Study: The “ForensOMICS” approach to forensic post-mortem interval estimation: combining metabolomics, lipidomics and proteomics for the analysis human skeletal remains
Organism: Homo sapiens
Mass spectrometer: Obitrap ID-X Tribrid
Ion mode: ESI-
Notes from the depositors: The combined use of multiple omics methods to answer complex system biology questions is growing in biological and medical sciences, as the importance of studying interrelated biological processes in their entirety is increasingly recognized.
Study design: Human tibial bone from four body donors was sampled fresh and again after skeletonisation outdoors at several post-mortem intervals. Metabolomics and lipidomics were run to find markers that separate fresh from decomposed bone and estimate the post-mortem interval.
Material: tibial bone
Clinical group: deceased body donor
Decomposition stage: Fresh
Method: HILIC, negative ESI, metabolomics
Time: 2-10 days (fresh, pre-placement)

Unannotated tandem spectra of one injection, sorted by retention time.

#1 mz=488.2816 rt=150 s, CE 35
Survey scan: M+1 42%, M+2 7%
155.8715:3 193.7966:3 193.8978:3 303.2314:100

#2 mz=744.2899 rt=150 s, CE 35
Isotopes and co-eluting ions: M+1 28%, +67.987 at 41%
102.0367:16 112.9848:100 120.0657:18 123.8290:25 152.8768:19 166.8668:21 209.2450:24 248.9599:44 331.0942:26 369.8955:26 683.7855:27

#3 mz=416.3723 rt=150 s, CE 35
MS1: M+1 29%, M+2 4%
76.2011:11 82.1619:12 84.0084:61 93.5992:12 104.5851:12 110.5477:11 113.7124:11 123.7915:14 134.9891:13 173.4062:100 266.2824:11

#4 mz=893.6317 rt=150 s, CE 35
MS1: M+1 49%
99.8931:14 119.8565:25 281.2470:33 286.0197:35 420.3298:36 441.2099:30 581.2831:39 628.2845:37 696.2758:36 707.7878:31 709.9467:30 893.6296:100

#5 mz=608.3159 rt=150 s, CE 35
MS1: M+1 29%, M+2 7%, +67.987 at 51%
100.9268:7 102.0248:7 112.9849:100 135.9079:7 160.9174:7 206.1958:8 326.9719:9 472.3612:9 503.5434:8 545.9554:8

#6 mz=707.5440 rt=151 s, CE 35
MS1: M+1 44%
81.9899:6 106.1467:7 155.8222:6 282.7258:7 303.2334:100 338.2764:6 403.8525:5 430.3976:6

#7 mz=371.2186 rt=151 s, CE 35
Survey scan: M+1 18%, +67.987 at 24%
89.0426:29 106.1324:43 154.0223:34 239.1050:32 240.0374:34 303.2312:100 313.7388:29 318.7357:40

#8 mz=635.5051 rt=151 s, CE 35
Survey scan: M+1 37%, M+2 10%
112.9849:30 116.8685:4 182.9510:5 218.2555:4 230.1744:4 285.2606:5 303.2313:100 339.3517:5

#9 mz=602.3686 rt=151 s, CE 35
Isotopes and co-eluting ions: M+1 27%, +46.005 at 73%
174.0467:18 275.2307:24 287.7865:18 303.2310:100 364.6561:20 401.7148:20 415.0288:18

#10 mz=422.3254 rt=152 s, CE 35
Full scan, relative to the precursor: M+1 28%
89.0238:32 145.8945:16 228.7800:17 244.0089:100 289.8608:19 294.2352:19 376.1046:55

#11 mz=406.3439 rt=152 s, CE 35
80.9647:48 97.0156:22 166.1990:28 295.6832:28 301.7645:26 332.2685:100 333.8577:27

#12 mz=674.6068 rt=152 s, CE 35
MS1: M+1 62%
164.1548:12 188.8911:11 303.2314:100 322.8146:13 454.7108:15 631.2914:13
